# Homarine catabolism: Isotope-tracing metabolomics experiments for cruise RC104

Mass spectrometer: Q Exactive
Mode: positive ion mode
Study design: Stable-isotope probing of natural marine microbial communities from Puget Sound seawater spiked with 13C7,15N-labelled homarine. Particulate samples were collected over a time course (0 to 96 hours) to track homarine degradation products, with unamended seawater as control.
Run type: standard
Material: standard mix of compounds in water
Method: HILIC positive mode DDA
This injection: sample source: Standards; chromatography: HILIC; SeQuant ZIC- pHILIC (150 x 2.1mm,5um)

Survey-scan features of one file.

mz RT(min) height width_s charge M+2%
307.956 23.46 1.6e4 28 - -
123.016 23.46 1.5e4 29 - -
186.185 23.46 1.2e4 16 - -
168.069 23.48 2.8e4 12 - -
165.012 23.48 2.5e4 25 - -
126.020 23.48 2.5e4 24 - -
315.999 23.48 2.0e4 29 - -
240.014 23.48 2.0e4 54 - -
114.105 23.48 1.6e4 98 - -
163.525 23.48 1.6e4 23 - -
117.102 23.48 1.2e4 9 - -
95.048 23.50 3.9e4 36 - -
123.394 23.50 3.1e4 13 - -
330.975 23.50 2.0e4 48 - -
112.088 23.50 1.1e4 10 - -
214.901 23.50 1.1e4 9 - -
243.016 23.52 1.9e4 74 - -
97.085 23.52 1.7e4 47 - -
74.531 23.52 1.5e4 57 - -
259.009 23.52 1.1e4 36 - -
413.948 23.52 9.1e3 6 - -
112.100 23.55 1.9e4 28 - -
202.040 23.55 1.7e4 49 - -
198.988 23.55 1.4e4 44 - -
101.108 23.55 8.4e3 10 - -
183.994 23.55 8.2e3 12 - -
155.066 23.55 8.0e3 9 - -
415.981 23.57 1.9e4 70 - -
169.047 23.57 1.6e4 16 - -
253.952 23.57 1.4e4 41 - -
101.022 23.57 1.1e4 9 - -
141.022 23.57 1.0e4 13 - -
392.287 23.58 2.1e4 10 - -
230.084 23.58 1.7e4 64 - -
200.045 23.58 1.6e4 105 - -
100.051 23.58 1.6e4 41 - -
199.169 23.58 1.4e4 41 - -
359.138 23.58 9.2e3 22 - -
519.888 23.58 9.1e3 8 - -
397.971 23.60 3.4e4 67 - -
123.065 23.60 2.4e4 57 - -
125.047 23.60 1.8e4 52 - -
648.884 23.60 1.6e4 39 - -
316.995 23.60 1.6e4 84 - -
333.008 23.60 1.5e4 44 - -
347.939 23.60 1.5e4 13 - -
142.996 23.60 1.4e4 18 - -
665.859 23.60 1.3e4 11 - -
98.989 23.60 1.3e4 48 - -
603.894 23.60 1.3e4 16 - -
271.974 23.63 1.4e4 20 - -
241.022 23.63 1.2e4 12 - -
747.830 23.63 1.1e4 20 - -
75.094 23.65 1.5e4 47 - -
172.152 23.65 1.1e4 16 - -
77.039 23.67 2.7e4 35 - -
105.045 23.67 1.7e4 24 - -
229.950 23.67 1.4e4 40 - -
336.122 23.67 1.2e4 9 - -
194.078 23.67 1.2e4 8 - -
127.017 23.69 2.1e4 94 - -
279.159 23.69 1.5e4 15 - -
233.122 23.69 1.1e4 33 - -
158.032 23.72 1.6e4 55 - -
208.967 23.72 1.1e4 6 - -
188.923 23.72 1.1e4 17 - -
165.012 23.72 1.0e4 8 - -
181.994 23.72 9.6e3 18 - -
234.133 23.72 9.6e3 5 - -
239.964 23.74 2.1e4 39 - -
144.033 23.74 1.5e4 37 - -
100.040 23.74 1.5e4 67 - -
245.020 23.74 1.2e4 21 - -
103.552 23.76 2.2e4 15 - -
103.551 23.77 3.0e4 19 - -
287.951 23.77 1.8e4 75 - -
285.988 23.77 1.7e4 34 - -
102.013 23.77 1.4e4 65 - -
123.100 23.77 9.2e3 6 - -
142.996 23.79 1.9e4 6 - -
290.985 23.79 9.8e3 14 - -
212.938 23.82 1.5e4 50 - -
117.006 23.82 1.0e4 14 - -
88.113 23.84 1.2e4 55 - -
248.050 23.84 9.8e3 10 - -
159.030 23.86 4.0e4 13 - -
105.045 23.86 1.8e4 20 - -
153.033 23.86 1.7e4 65 - -
136.971 23.86 1.2e4 11 - -
74.976 23.86 1.1e4 7 - -
241.999 23.88 1.3e4 51 - -
172.958 23.88 1.2e4 15 - -
228.105 23.88 1.1e4 9 - -
96.056 23.88 1.0e4 10 - -
136.046 23.88 9.2e3 17 - -
92.043 23.90 2.2e4 27 - -
262.049 23.90 2.0e4 45 - -
291.982 23.90 1.9e4 24 - -
287.021 23.90 1.7e4 54 - -
368.958 23.90 1.7e4 20 - -
